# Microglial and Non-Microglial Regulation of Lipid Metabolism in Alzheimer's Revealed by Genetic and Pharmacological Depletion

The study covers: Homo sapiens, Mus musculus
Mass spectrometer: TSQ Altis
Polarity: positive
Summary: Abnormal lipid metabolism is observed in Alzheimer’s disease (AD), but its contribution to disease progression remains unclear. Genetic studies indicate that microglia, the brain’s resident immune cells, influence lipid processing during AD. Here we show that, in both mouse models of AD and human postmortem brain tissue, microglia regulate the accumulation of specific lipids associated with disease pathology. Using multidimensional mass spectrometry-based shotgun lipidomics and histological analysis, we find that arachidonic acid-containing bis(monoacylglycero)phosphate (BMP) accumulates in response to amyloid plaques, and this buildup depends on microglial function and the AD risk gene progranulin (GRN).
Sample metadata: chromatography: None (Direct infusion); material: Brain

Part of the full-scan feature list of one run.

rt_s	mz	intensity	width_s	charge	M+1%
58	984.9	2.6e5	246	-	-
59	983.9	2.8e5	253	-	-
59	971.3	1.8e5	242	-	-
60	918.1	2.9e5	247	-	-
60	955.6	2.8e5	247	-	-
60	981.8	2.5e5	246	-	-
301	942.4	2.7e5	249	-	-
303	896.1	2.6e5	246	-	-
303	871.2	2.6e5	251	-	-
303	950.3	2.5e5	250	-	-
304	917.0	2.7e5	6	-	-
305	956.6	3.0e5	267	-	-
305	996.8	2.6e5	263	-	-
306	967.0	2.0e5	7	-	-
307	950.9	2.4e5	6	-	-
307	901.2	2.4e5	6	-	-
307	966.1	1.9e5	10	-	-
307	955.2	2.6e5	6	-	-
308	941.2	2.5e5	10	-	-
309	923.8	2.6e5	10	-	-
310	923.0	2.7e5	9	-	-
311	988.3	2.8e5	6	-	-
311	996.1	2.3e5	6	-	-
312	998.6	2.8e5	35	-	-
313	926.3	2.5e5	10	-	-
313	942.2	1.8e5	6	-	-
316	920.0	2.7e5	6	-	-
316	894.1	2.6e5	4	-	-
317	993.6	2.3e5	29	-	-
317	956.2	1.8e5	6	-	-
318	862.0	2.8e5	15	-	-
318	926.9	2.6e5	26	-	-
319	917.9	2.3e5	10	-	-
319	995.1	1.8e5	10	-	-
319	950.2	2.5e5	6	-	-
320	979.2	2.3e5	8	-	-
321	866.8	2.9e5	5	-	-
321	944.2	2.7e5	10	-	-
321	992.6	2.6e5	52	-	-
322	960.3	2.9e5	10	-	-
